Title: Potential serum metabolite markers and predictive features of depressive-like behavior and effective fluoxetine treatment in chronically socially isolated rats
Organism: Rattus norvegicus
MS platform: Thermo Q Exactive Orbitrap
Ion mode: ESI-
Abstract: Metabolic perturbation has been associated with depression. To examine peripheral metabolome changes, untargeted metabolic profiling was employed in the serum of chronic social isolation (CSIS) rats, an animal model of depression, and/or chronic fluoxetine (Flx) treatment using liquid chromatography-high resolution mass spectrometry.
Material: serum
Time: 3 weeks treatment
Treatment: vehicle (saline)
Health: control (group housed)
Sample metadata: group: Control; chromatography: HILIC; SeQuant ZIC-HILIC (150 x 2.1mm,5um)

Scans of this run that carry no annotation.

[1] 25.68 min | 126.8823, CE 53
115.1083:17 90.0587:22 82.9464:100 72.8753:20

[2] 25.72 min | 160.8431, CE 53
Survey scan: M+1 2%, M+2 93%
160.8434:100 100.2430:8

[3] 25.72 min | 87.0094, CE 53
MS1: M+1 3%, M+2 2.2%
87.0092:100 82.7350:52 74.0080:50 66.6733:53

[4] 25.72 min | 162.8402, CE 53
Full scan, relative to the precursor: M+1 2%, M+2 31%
162.8403:100 160.6023:7 106.4237:7 101.6683:7 87.6285:7 60.6335:7 50.1323:7

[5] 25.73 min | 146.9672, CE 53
102.9498:4 61.9883:100

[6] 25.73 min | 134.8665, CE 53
134.8667:100 123.4425:7 75.6758:6 57.6167:6 51.1328:6 50.2286:5

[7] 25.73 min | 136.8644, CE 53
136.8638:100 124.2936:19 93.0353:46 67.1058:17 54.1627:16

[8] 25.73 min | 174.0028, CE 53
119.1300:14 118.1269:13 118.0433:11 71.0690:11 61.9883:100

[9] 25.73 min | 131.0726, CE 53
131.0728:100 119.3273:96 85.0665:98 57.2345:75 57.1386:64 53.4482:71 52.4305:69

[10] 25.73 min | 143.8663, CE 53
106.9738:92 83.6354:100 79.8684:89 70.8274:86 61.0538:86

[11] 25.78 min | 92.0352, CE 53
92.0353:100 54.1498:4 53.3102:4

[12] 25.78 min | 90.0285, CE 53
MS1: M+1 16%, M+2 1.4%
90.0286:100 82.9340:10 69.9610:7 59.0134:6

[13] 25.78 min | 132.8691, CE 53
132.8691:100 129.7922:8 91.9739:8 79.6103:7 74.2569:7 66.5736:7 63.0132:7 55.2333:7 50.4901:6

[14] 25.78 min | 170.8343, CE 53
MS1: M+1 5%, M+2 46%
170.8351:100 145.6539:45 122.2024:54 120.5341:46 119.2206:56 89.4116:48 69.7549:36 68.2994:39

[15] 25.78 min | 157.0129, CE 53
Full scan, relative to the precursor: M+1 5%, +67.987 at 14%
108.2077:14 97.5817:16 89.0248:100 88.0778:14 77.1583:17 55.1830:12

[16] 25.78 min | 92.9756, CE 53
80.7074:100 74.0537:91

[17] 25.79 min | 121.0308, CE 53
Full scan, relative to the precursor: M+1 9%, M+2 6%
94.0308:64 88.9569:42 78.9315:41 61.9882:100

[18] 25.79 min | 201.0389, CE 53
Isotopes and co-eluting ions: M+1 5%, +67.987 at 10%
158.5071:61 89.0249:100 70.2437:37 58.8161:35 52.7250:38

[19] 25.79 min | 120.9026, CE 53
83.9839:82 63.5739:77 62.9093:100 54.0989:75

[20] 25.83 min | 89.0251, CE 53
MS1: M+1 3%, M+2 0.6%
89.0251:100 87.0093:2 71.0139:3

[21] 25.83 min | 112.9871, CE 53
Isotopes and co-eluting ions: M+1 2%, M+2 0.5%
112.9873:4 68.9958:100

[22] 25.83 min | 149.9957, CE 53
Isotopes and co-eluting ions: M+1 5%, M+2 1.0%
149.9959:100 95.5619:40 91.9735:43 86.1992:41

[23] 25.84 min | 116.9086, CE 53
99.9269:100 92.6497:31 85.5001:34 78.4678:32 70.7125:34 70.2527:30 57.4573:27 56.3484:28

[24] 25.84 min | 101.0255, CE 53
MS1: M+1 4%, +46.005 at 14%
92.5982:100 90.9597:96 90.9537:98

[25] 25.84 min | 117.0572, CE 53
117.0571:44 99.9271:100 73.0297:51 54.0695:38

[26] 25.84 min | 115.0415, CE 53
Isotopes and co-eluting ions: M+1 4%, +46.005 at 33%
112.7260:79 94.7317:95 88.8336:92 85.9974:100 56.1002:70 55.4656:76

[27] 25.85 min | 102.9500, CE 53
73.0296:100 59.0138:93 57.0344:79 52.9619:55

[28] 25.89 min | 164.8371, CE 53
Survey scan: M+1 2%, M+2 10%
164.8372:100 96.1719:14 91.9714:14 90.4490:14 70.7315:12 59.5475:14 55.8354:12

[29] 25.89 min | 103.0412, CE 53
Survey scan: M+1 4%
66.7600:53 66.4786:68 59.0199:55 59.0137:100 56.5452:48 54.1892:47 54.0337:48

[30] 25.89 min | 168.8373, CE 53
168.8370:100 58.3482:82 55.3454:73 52.8463:61 51.0748:79

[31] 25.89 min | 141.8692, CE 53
109.9299:100 61.4301:73 57.6925:77 57.0567:79 51.0827:76 50.1350:58

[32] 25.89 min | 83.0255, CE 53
83.0255:100

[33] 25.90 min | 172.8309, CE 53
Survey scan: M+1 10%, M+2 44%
172.8321:100 154.9485:83 130.1389:31 124.2686:33 79.2867:31 61.5931:26 59.8546:26 53.7762:27

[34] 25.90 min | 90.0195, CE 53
73.3602:97 72.8347:100 71.7448:94 52.0682:78

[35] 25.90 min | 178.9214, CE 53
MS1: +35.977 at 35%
101.6381:100 90.2927:89 62.8910:92 57.9755:95 56.9188:75

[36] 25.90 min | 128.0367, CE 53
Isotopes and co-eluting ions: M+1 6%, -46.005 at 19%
118.1530:94 95.8878:100 57.0437:81 50.9577:71

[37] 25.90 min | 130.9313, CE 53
87.9304:69 85.0667:100 73.2677:63 68.2236:62 55.6777:59 52.5875:60

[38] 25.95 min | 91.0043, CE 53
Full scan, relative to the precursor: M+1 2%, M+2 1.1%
78.6921:96 78.5948:79 78.2122:88 76.0974:100 67.4109:77 62.5644:74

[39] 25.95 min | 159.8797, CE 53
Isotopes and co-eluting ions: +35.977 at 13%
141.8690:100 91.9742:58 60.0483:52 57.9757:77

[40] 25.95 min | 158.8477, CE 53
158.8480:100 129.4071:37 95.7789:38 73.3947:38 56.1911:32

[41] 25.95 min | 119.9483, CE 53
102.3592:16 67.9618:14 67.7034:16 61.9882:100 57.8194:13 57.2954:16 54.8825:13 53.8799:12

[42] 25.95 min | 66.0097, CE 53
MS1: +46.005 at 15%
66.0097:100 60.2164:6 54.5752:6

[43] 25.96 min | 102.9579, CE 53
94.4342:31 86.5925:29 85.4087:34 73.0298:39 70.6503:28 59.0137:100 50.1121:24

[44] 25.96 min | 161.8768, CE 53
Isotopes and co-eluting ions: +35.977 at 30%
158.4897:97 145.1354:91 136.7156:87 104.1530:86 94.1990:79 76.4654:100 71.2427:92 50.6879:68

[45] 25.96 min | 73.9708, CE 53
63.6235:100

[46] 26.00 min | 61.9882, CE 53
61.9883:100

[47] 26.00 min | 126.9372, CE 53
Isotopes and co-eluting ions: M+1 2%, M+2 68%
82.9465:100 73.8758:26 66.0100:25 55.1523:26 50.2007:24

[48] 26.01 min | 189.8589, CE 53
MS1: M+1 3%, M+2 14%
161.8771:75 143.8660:100 94.9702:15 61.9884:84

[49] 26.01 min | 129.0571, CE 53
84.9439:100 68.6088:83 66.3797:94 60.7469:75 53.6433:72 51.9408:80 51.0275:85

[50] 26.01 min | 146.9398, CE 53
89.0251:9 61.9883:100

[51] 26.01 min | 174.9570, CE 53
172.6180:53 159.8829:59 156.8706:58 146.9624:100 94.4421:46 91.8106:42 87.5904:54 76.5784:44 66.8752:44 50.8550:43

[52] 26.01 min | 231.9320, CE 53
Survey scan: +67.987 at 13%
225.0493:100 193.2216:90 110.1116:75 104.1009:87 83.0329:82 71.0796:82 51.9466:75

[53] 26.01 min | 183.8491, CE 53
115.6641:31 91.9744:30 91.7429:28 77.8155:27 73.4525:27 63.2314:27 57.9755:100

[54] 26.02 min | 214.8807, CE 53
177.7117:68 141.6410:74 122.8957:100 104.6878:79 84.7045:66 70.6976:61

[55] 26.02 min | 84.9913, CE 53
74.0767:91 69.7512:100 68.8054:95 60.4864:97

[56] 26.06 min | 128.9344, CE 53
84.9437:100 72.6684:29 69.0693:27 68.6617:29 62.6773:33 60.0542:28 54.5706:26

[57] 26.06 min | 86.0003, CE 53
86.0000:100 64.5907:30 59.5519:25 57.4822:25 56.6565:29

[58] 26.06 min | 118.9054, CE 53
103.9223:100 82.1113:83 75.7164:81 68.2950:88 67.3586:85 57.8225:76 51.3143:77

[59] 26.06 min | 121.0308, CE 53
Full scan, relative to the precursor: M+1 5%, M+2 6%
121.0309:100 107.9467:19 100.5057:14 70.2520:13 68.2064:12 62.3408:13

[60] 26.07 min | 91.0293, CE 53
91.0294:100 84.6620:48 69.0798:51

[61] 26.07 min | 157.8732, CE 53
126.8291:22 93.2455:19 89.0355:18 88.2501:19 87.4359:18 77.7652:18 70.5341:20 68.4968:22 58.4706:15 57.9755:100 50.7234:16

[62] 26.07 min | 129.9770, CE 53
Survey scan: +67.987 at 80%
117.0197:57 90.0726:54 61.9883:100 50.9599:53

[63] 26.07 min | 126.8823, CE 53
126.8825:39 87.8694:25 82.9467:100 74.9707:27

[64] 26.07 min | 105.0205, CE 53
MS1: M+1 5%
91.9763:100 80.0562:100 61.9696:88 58.7660:83

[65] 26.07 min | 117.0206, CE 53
99.9267:100 76.0711:27 73.0295:42

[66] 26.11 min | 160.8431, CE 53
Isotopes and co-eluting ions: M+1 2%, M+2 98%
160.8437:100 142.3082:9 94.3275:9 91.9773:10 70.0118:8

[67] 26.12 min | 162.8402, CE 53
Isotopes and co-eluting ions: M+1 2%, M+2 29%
162.8403:100 136.3740:5 130.5303:5 126.5490:6 107.5160:5 85.0096:6 76.4308:5 64.5764:4 60.6903:4 56.6820:4

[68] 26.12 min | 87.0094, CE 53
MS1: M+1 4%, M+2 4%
87.0093:100 77.0859:35 76.0326:36 71.0747:34 68.0820:27 68.0147:38 66.0699:30 62.9850:29 59.0783:32 51.9891:40

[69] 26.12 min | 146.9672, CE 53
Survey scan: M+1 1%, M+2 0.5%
89.0250:4 61.9883:100

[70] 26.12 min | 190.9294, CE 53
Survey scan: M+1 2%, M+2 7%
140.6040:44 102.9500:100 100.7408:52 87.9261:52 63.5336:45 54.8579:37

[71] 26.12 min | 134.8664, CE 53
134.8665:100 104.8065:9 78.3839:13 76.8275:9 63.1070:8 62.3024:7 61.7259:7 50.5601:9

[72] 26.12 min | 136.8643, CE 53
136.8643:100 96.3948:24 93.0354:60 68.8871:23 55.5689:28 50.2616:22

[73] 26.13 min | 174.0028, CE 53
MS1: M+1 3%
154.3195:11 108.4859:13 95.9824:11 79.5448:10 63.0771:12 61.9882:100 61.6854:10

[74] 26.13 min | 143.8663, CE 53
109.7210:100 101.1239:94 80.3368:87 73.5346:98 67.7683:80 52.1706:75

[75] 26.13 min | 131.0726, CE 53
85.0665:100 60.6356:78 57.4846:71 53.5172:74

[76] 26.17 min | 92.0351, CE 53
92.0353:100 82.6559:4 82.3597:4 69.8292:5 52.0127:4

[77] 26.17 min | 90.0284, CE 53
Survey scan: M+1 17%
90.0285:100 87.0949:8 64.2021:8

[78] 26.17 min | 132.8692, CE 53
132.8689:100 91.9743:8 91.1074:9 79.0286:7 59.9492:6

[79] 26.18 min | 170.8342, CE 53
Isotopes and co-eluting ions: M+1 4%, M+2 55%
170.8344:100 154.8570:31 109.0904:26 93.9945:28

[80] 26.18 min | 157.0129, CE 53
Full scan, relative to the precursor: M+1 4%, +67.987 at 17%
140.4003:24 103.8211:28 97.4393:23 89.0252:100 75.7090:30 65.1553:20 63.2510:25 59.6837:21 57.5063:23

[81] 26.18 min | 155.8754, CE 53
155.8755:20 143.7923:14 98.5429:13 93.1590:13 76.8843:13 62.4121:10 57.9756:100 55.7466:10

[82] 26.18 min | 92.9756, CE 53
84.5908:87 65.0145:100 64.3234:89

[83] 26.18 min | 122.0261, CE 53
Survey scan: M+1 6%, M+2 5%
122.0261:53 94.0306:45 74.0852:35 66.0344:29 63.0578:28 61.9884:100

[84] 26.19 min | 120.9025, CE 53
87.3367:93 80.7246:97 69.1450:99 66.6027:100 56.2106:98

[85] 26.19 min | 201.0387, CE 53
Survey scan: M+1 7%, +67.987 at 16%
153.0228:41 89.0249:100 74.9634:32 61.0715:30 59.0298:35

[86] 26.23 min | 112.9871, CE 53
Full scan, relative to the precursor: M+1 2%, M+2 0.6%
112.9869:5 68.9958:100

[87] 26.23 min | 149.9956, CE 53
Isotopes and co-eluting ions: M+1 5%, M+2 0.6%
149.9959:100 143.9840:36 106.0057:52 92.9075:34 77.9941:31 61.9927:31

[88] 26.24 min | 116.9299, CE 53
116.9301:100 99.9270:98 92.5853:26 85.4287:23 84.4354:22 79.7185:29 77.4633:22 56.2391:20

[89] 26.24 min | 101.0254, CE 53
76.3848:72 63.1364:63 62.0904:76 61.9070:71 58.7918:100 52.3220:77

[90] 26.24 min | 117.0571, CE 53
101.0139:21 99.9268:100 73.0292:23

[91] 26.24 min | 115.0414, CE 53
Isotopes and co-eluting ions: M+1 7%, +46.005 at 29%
86.1932:86 69.1575:100 65.9891:90 54.0732:73
